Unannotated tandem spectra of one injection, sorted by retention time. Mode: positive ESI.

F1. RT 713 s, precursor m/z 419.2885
417.2448	100
417.2760	89
305.1313	65
233.1372	54
295.1392	51
417.1397	50
193.0884	49
177.1291	46
294.1314	43
365.1847	42
287.0912	40
371.1881	40
123.0809	39
307.1616	39

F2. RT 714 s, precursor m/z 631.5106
226.9521	100
158.9636	27
628.6258	17
294.9335	16
362.9247	12
305.9031	12
362.9548	12
629.4381	11
520.3981	11
273.0622	10
388.2237	10
629.5956	10
629.9141	10
275.1580	10

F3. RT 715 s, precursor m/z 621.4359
619.3712	100
226.9445	59
216.9227	50
521.5781	48
158.9737	46
618.3777	43
491.3475	40
313.2035	39
200.9477	37
45.8997	36
514.4435	36
243.9312	36
465.2850	36
619.2902	35

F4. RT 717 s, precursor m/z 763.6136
523.5972	100
522.6016	76
352.8848	50
761.5635	45
420.8893	41
226.9439	39
651.4799	33
239.0901	33
760.5812	33
381.3701	32
421.0036	32
564.3276	32
760.5469	30
698.4257	30

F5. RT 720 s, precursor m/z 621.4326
619.3871	100
619.4355	77
226.9523	66
158.9687	50
321.1504	48
618.6049	46
461.2797	40
483.3248	38
314.2964	36
583.8951	36
430.2516	35
520.4153	34
63.0159	33
391.1996	33

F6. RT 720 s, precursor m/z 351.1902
349.1844	100
58.0752	61
349.2238	58
235.1433	52
351.1854	45
177.0464	44
107.0835	42
185.1172	41
109.1008	39
150.0851	39
123.0474	35
265.0375	34
275.1839	34
228.1671	32

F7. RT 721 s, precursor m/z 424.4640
172.1669	100
251.1362	78
200.1991	73
263.1226	73
208.0695	72
357.1268	72
55.0813	68
161.0178	64
210.2225	62
325.2471	62
193.0876	58
359.1117	58
293.1785	57
159.0414	54

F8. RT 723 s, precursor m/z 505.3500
503.2866	100
503.3212	82
293.1384	68
503.4159	66
193.0826	59
226.9506	59
221.1188	52
247.2128	47
164.8825	45
263.1620	45
349.2728	44
391.3161	44
462.3114	44
263.1277	43

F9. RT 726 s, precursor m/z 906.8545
430.9139	100
226.9496	46
566.8968	34
429.0902	33
498.9058	31
522.5930	28
523.5987	27
362.9215	26
634.8754	26
903.6902	26
158.9657	23
904.6447	21
200.1294	18
312.3638	18

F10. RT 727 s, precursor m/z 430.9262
158.9644	100
226.9539	34
373.2247	26
311.2929	26
373.2691	24
429.2172	22
119.0841	20
335.2309	19
123.1184	18
232.1019	18
286.7910	18
297.1015	18
263.1203	17
428.4548	17

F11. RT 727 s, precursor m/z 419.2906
417.2887	100
417.2448	61
253.7365	43
237.1136	42
363.1714	42
193.0828	41
291.2437	41
361.2737	40
295.1356	39
373.0077	39
178.0600	38
235.1379	38
263.1504	38
402.3025	38

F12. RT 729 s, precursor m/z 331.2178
165.9908	100
329.1899	100
246.1342	86
179.0863	82
279.1437	82
213.1098	76
230.1076	71
147.1156	67
302.2033	67
91.0543	65
181.0814	65
263.1521	65
273.1574	65
231.0747	61

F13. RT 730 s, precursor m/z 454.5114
452.4827	100
256.2614	12
228.2354	11
230.2543	10
229.2398	8
254.2894	6
257.2630	6
303.1498	6
391.2780	6
203.1166	6
171.0086	5
347.1754	5
444.8034	5
301.1414	5

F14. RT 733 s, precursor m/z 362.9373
361.2710	100
158.9647	64
361.2049	45
361.2287	31
226.9513	24
360.2154	22
249.1887	18
131.0695	17
120.0788	17
279.1179	16
151.1506	15
259.1324	14
162.0481	14
361.3760	14

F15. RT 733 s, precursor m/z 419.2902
417.2692	100
417.2879	82
321.1480	53
345.2160	53
217.0831	49
235.0948	49
361.1835	49
235.1228	48
321.2051	48
159.9696	47
111.1186	46
329.1836	46
158.9703	45
264.1643	44

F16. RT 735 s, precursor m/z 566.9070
226.9520	100
158.9654	43
565.2733	20
564.3990	15
284.2904	14
520.5815	14
565.3697	13
268.3010	13
282.3170	10
109.0722	10
132.9907	10
131.0879	9
215.2107	9
511.5594	9

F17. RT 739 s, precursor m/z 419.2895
417.2878	100
158.9630	71
259.1031	56
331.3024	56
182.1195	53
217.1266	53
305.2072	53
417.3787	52
226.9515	51
359.2935	50
307.1436	49
417.3340	49
167.1057	47
207.1309	47

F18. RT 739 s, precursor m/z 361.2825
158.9609	100
359.2532	91
359.2072	62
293.1383	52
359.1578	46
351.2879	45
134.0712	44
291.1856	44
303.1405	43
305.2003	39
171.0783	38
272.1256	36
137.1141	35
197.1162	35

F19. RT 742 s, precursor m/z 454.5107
452.4824	100
226.2523	90
436.4932	82
219.8780	52
451.2572	47
125.1097	45
204.1759	43
451.3291	42
336.2521	41
223.0651	40
89.0864	39
226.9492	38
381.2835	37
254.2856	36

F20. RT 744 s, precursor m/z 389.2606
387.2116	100
331.2076	93
373.2774	71
177.1081	70
369.8438	68
121.9707	64
341.2107	62
233.1557	57
387.2905	57
285.1825	55
387.2377	55
123.0413	54
243.8454	54
245.1545	53

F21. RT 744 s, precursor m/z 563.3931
226.9511	100
282.3165	25
561.4420	23
158.9620	19
561.3323	16
283.3233	11
561.3719	11
211.0931	10
357.1700	10
252.1605	10
173.0787	10
475.2878	10
202.1872	9
307.1718	9

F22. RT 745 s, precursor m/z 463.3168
461.3188	100
461.2823	86
377.2524	83
277.1498	69
461.3588	67
401.2220	57
416.2422	57
339.0316	51
447.8896	51
357.2339	48
403.2697	48
417.2458	48
307.2184	46
349.2031	46

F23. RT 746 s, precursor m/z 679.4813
677.4332	100
607.3998	86
664.4498	83
663.4466	70
658.4634	68
203.1500	67
226.9491	64
676.5241	61
417.0331	57
475.0911	57
279.1605	56
189.1698	54
251.1210	54
643.6348	54

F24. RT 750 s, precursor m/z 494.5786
158.9629	100
491.3075	82
492.5461	81
242.2809	80
221.1189	64
254.2835	61
482.4119	58
175.1478	56
226.9524	55
310.8417	55
207.1382	53
323.1357	53
236.1368	51
244.2645	51

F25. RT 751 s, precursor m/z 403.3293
229.1006	100
401.2528	82
177.0759	66
289.2125	60
303.1802	60
264.1446	59
375.1824	59
345.1585	57
386.1561	55
169.0798	54
240.2344	54
343.1588	54
206.1225	52
190.9865	51

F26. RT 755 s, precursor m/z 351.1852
349.1789	100
190.1571	43
131.0900	40
165.0516	40
252.1793	38
160.1207	37
235.1534	36
279.1080	36
119.0842	35
186.1168	35
261.1356	35
148.9783	33
159.1149	33
88.0749	32

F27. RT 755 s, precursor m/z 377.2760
375.2457	100
263.1593	63
138.0693	62
207.0971	58
359.2491	58
107.9670	56
266.1511	48
97.0686	47
375.1892	47
137.0608	46
123.0479	45
263.1229	45
278.1113	45
58.9294	44

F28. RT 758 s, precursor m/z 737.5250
226.9482	100
735.4901	43
158.9665	39
252.2104	39
735.6149	38
522.5866	37
494.5745	34
362.9131	33
363.9300	33
239.0609	32
259.0839	30
243.9348	28
432.3191	28
441.1786	28

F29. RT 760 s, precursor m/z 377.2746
375.2337	100
177.0876	59
248.2137	53
261.1560	50
319.2690	46
279.1624	44
221.0373	41
289.2379	40
291.1943	40
175.0409	39
251.1290	39
317.2097	39
203.1031	38
221.8518	38

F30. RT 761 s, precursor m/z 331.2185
119.0937	100
175.0702	100
123.1215	98
137.1060	83
273.1530	78
235.0543	76
263.1352	76
229.1175	74
329.2003	72
177.1754	70
132.9822	67
158.0958	67
192.1892	65
242.1993	63

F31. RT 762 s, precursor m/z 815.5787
522.5944	100
748.5779	80
813.7691	70
747.5774	60
811.7200	53
226.9611	51
745.5574	50
605.2592	47
428.8042	46
378.2760	44
813.7137	44
531.3886	42
432.1242	40
466.2437	40

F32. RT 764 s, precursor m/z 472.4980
172.1173	100
116.0538	81
418.3091	64
164.9193	60
275.1762	57
158.9705	48
441.2566	46
138.0699	45
191.1472	44
333.2224	43
470.3467	43
236.0648	41
411.2906	41
427.2467	41

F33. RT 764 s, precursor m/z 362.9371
158.9649	100
361.2734	90
361.2277	58
226.9533	41
90.9778	21
305.2124	18
361.1597	18
193.0823	17
205.1158	16
305.1356	16
209.0786	14
165.0928	13
259.1394	13
276.2012	13

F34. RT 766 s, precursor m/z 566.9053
226.9525	100
158.9631	41
227.9515	14
282.3107	14
564.3745	12
565.3752	11
563.3702	9
271.3168	9
564.3901	8
321.2063	7
360.1374	7
561.5283	7
481.3658	6
362.9175	6

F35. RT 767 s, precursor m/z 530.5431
226.9469	100
527.4086	88
158.9619	88
527.3047	69
473.4022	63
405.3348	62
470.2851	59
528.3266	55
347.1827	48
528.4454	48
108.9454	46
237.1324	46
390.2470	46
527.5279	46

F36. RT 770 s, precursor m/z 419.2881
417.2486	100
158.9667	76
417.1646	76
346.2836	53
267.1274	52
217.0842	51
293.1575	50
321.2175	49
177.1380	48
225.1428	46
348.3274	46
121.0651	45
286.9915	45
359.2207	44

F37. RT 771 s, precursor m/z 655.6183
655.6090	100
158.9668	21
653.5814	21
315.2250	16
518.8330	14
653.3872	13
148.1134	13
189.1689	12
653.4486	12
166.1361	12
175.0413	12
226.9494	12
473.3921	12
183.9630	11

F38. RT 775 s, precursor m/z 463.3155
242.2493	100
461.2719	94
189.0921	64
214.2202	61
158.9739	55
461.3578	50
235.1290	50
295.1548	50
291.2425	49
402.3214	49
307.1629	47
123.0420	46
393.2392	46
193.0842	44

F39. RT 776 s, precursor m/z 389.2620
387.2037	100
387.2721	100
205.0875	89
319.1776	88
303.1518	84
323.1475	84
387.2445	82
161.0956	80
247.1683	79
259.1665	79
275.1210	79
331.1499	79
249.1433	73
235.0911	71

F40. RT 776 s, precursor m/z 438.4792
438.4727	100
319.1598	32
214.2147	29
436.2619	29
138.1007	27
265.1086	23
98.9174	22
225.1553	22
257.1263	22
269.3055	22
299.1569	22
178.1279	22
240.1348	22
225.1135	21

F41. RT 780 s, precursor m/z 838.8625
226.9509	100
362.9259	76
430.9094	70
498.8955	43
566.8887	29
355.0652	20
432.9229	19
506.2384	19
361.0393	18
265.1154	18
505.1106	17
525.6226	16
102.1249	16
339.7269	16

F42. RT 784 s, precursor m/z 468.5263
296.3271	100
254.2829	99
450.5017	91
172.1185	89
466.5266	88
416.9543	60
170.0889	56
215.1294	56
171.9473	54
336.0196	54
452.5009	54
255.2902	53
207.0900	52
255.1535	51

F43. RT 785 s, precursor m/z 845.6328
348.1479	100
226.9500	95
158.9664	60
430.9234	57
378.9099	42
335.2127	40
573.8577	39
459.4212	35
522.4506	35
336.2203	32
185.1195	32
349.1469	32
226.9798	31
621.3946	31

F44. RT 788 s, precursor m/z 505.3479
503.2948	100
371.1624	64
485.3468	48
502.3549	39
503.4131	38
169.0512	36
300.8992	35
158.9622	34
424.7954	34
138.0900	32
293.1451	32
438.2361	30
439.3075	30
486.3275	30

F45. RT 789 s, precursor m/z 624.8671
226.9532	100
216.9239	64
340.3454	61
218.9217	51
362.9260	49
622.3389	49
622.8782	47
197.0752	44
235.1203	43
600.3065	43
582.5000	42
621.3492	41
123.0459	40
430.9307	40

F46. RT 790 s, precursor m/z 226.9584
205.0355	100
169.0845	43
171.9825	42
105.0723	41
157.1121	41
212.1431	40
225.1373	32
120.0827	31
124.0739	29
195.0840	29
215.0314	26
174.9972	23
211.1152	22
104.9499	21

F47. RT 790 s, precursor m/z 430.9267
158.9638	100
226.9512	22
90.9775	10
133.1024	6
74.0923	6
207.1491	5
85.0635	5
241.8436	5
298.1443	5
315.1932	5
374.1870	5
225.9896	5
429.2559	5
429.1787	5

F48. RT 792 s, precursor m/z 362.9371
158.9623	100
226.9459	24
123.1242	17
122.9740	15
132.1004	13
197.8787	13
203.0524	13
361.1500	13
90.9772	12
104.9883	12
281.1477	12
227.9468	12
252.8667	12
331.1773	12

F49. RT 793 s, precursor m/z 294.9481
158.9624	100
187.8773	38
190.9889	36
90.9785	33
148.0684	32
192.9968	31
252.1313	30
166.1140	29
293.1792	29
267.7928	28
162.1390	27
174.9897	26
268.1902	26
175.1319	25

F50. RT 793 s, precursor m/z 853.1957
242.9234	100
446.8871	95
378.9007	74
514.8711	58
430.9025	52
226.9493	52
310.9196	42
294.9320	35
448.8604	32
437.3159	28
158.9632	26
585.8937	26
516.8807	26
380.9007	25

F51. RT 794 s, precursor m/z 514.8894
174.9380	100
242.9267	92
106.9482	78
331.2734	65
219.1785	56
268.8817	51
379.7916	49
372.1351	47
243.1210	46
133.0866	45
184.0801	44
357.1088	44
400.8262	44
175.9414	43

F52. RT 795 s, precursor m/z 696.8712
288.9194	100
350.8925	50
311.2903	40
471.2738	29
209.1284	28
568.3956	28
394.8488	26
503.0525	25
359.2078	24
556.5197	24
247.1342	24
633.9783	23
670.4137	23
627.6049	22

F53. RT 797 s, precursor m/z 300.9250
214.9190	100
197.9141	44
257.9199	35
218.9137	34
248.1783	34
128.8958	33
152.9965	33
188.9214	33
204.8993	32
256.7226	29
134.0370	29
220.9093	29
299.2053	29
179.9376	28

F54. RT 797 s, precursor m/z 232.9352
158.9283	100
176.9372	91
140.9171	53
130.9379	42
199.0667	41
195.0157	40
190.8826	39
226.9285	38
218.8966	37
116.9332	36
213.9542	35
110.9720	33
151.8638	33
159.1052	33

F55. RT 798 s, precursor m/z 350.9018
349.1948	100
250.9435	53
220.8770	46
250.8871	43
276.0644	41
234.9655	40
320.8990	38
233.9346	37
289.0578	34
291.1154	34
331.0430	34
154.9848	32
322.8665	31
242.8769	31

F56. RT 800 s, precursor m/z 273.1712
185.1161	100
158.9261	88
208.9527	68
245.9255	66
153.9035	61
163.9130	56
139.8828	54
186.9254	52
142.9645	51
146.8988	51
176.9331	50
221.9159	49
141.0150	47
202.8639	47

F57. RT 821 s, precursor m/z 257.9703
138.9641	100
198.9264	76
234.9465	56
137.0608	52
128.9499	49
115.9215	47
136.9215	47
135.0735	46
218.9463	44
224.1423	44
203.8375	43
168.9171	42
180.9239	42
252.9568	42

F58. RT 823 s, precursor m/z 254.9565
234.9505	100
183.9113	67
198.9264	59
101.9464	54
167.9123	53
216.9396	41
163.0123	40
201.9221	39
125.0051	38
199.9378	37
177.9035	35
206.8980	31
185.9280	30
183.0962	29

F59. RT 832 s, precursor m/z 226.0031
120.9531	100
174.9893	86
138.9646	82
156.9762	79
166.9525	54
101.9529	52
135.9539	49
132.9675	44
167.9767	43
117.9791	41
145.9335	41
117.9363	40
98.9582	39
148.9564	39

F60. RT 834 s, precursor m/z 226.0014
138.9663	100
120.9571	95
156.9732	92
184.9661	82
175.9918	70
174.9872	64
183.9372	55
137.9639	54
99.9685	51
170.9978	48
187.0246	48
104.9614	46
157.9745	45
114.9569	43

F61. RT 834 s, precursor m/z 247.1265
135.0497	100
117.0189	54
194.9040	50
129.0153	47
183.9156	45
203.9169	44
177.9150	41
141.9169	40
195.9072	40
183.1175	38
167.9173	37
149.9052	35
160.0299	34
164.9747	31

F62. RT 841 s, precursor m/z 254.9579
234.9469	100
193.9109	44
123.9571	43
164.9265	39
203.9315	35
165.9402	32
199.9155	31
171.0893	30
183.9079	29
198.9571	28
236.9425	27
153.9384	26
218.8923	26
216.9401	23

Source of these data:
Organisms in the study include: Acropora, Porites
Instrument: maXis
Sample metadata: transect sample: C; extract: 70% methanol; method: maXis qTOF positive mode; material: coral or algae tissue disc; setting: Flint island
Title: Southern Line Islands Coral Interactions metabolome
